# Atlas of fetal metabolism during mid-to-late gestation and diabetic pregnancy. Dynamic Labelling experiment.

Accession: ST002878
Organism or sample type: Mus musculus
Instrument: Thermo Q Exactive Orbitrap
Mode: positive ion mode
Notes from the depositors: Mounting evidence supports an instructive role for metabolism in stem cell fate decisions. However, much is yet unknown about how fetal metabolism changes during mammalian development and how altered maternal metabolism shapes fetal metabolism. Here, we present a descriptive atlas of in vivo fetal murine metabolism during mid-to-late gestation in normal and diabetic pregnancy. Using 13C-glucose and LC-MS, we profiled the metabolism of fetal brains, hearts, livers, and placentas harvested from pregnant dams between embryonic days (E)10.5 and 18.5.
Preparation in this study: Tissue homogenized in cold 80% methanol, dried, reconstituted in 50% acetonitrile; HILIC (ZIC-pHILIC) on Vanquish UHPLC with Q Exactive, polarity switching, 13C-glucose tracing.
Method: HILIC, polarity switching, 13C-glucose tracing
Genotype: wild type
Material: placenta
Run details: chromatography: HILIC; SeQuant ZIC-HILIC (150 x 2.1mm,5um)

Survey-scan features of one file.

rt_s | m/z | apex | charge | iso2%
522 | 646.043 | 1.6e4 | - | -
522 | 215.102 | 1.1e4 | - | -
522 | 190.050 | 9.4e3 | - | -
522 | 309.093 | 9.0e3 | - | -
522 | 380.173 | 7.1e3 | - | -
525 | 615.153 | 1.1e5 | - | -
525 | 235.092 | 1.0e5 | - | -
525 | 262.103 | 6.1e4 | - | -
525 | 239.031 | 3.6e4 | - | -
525 | 279.686 | 3.4e4 | 2 | -
525 | 173.117 | 2.4e4 | - | -
525 | 123.044 | 2.4e4 | - | -
525 | 124.039 | 2.1e4 | - | -
525 | 323.180 | 1.9e4 | - | -
525 | 257.042 | 1.2e4 | - | -
525 | 115.964 | 1.2e4 | - | -
525 | 96.045 | 1.1e4 | - | -
525 | 103.956 | 8.2e3 | - | -
525 | 259.092 | 7.9e3 | - | -
528 | 88.076 | 1.1e5 | - | -
528 | 749.106 | 7.6e4 | - | -
528 | 315.185 | 7.4e4 | - | -
528 | 291.154 | 7.3e4 | - | -
528 | 234.144 | 7.2e4 | - | -
528 | 569.054 | 5.2e4 | - | -
528 | 187.071 | 5.0e4 | - | -
528 | 297.174 | 3.4e4 | - | -
528 | 272.087 | 2.7e4 | - | -
528 | 292.158 | 2.6e4 | - | -
528 | 289.161 | 2.6e4 | - | -
528 | 106.050 | 2.1e4 | - | -
528 | 312.175 | 1.6e4 | - | -
528 | 273.144 | 1.5e4 | - | -
528 | 228.232 | 8.6e3 | - | -
528 | 326.115 | 8.4e3 | - | -
528 | 314.180 | 8.3e3 | - | -
528 | 225.123 | 7.2e3 | - | -
532 | 193.094 | 4.0e4 | - | -
532 | 268.102 | 3.7e4 | - | -
532 | 405.199 | 2.4e4 | - | -
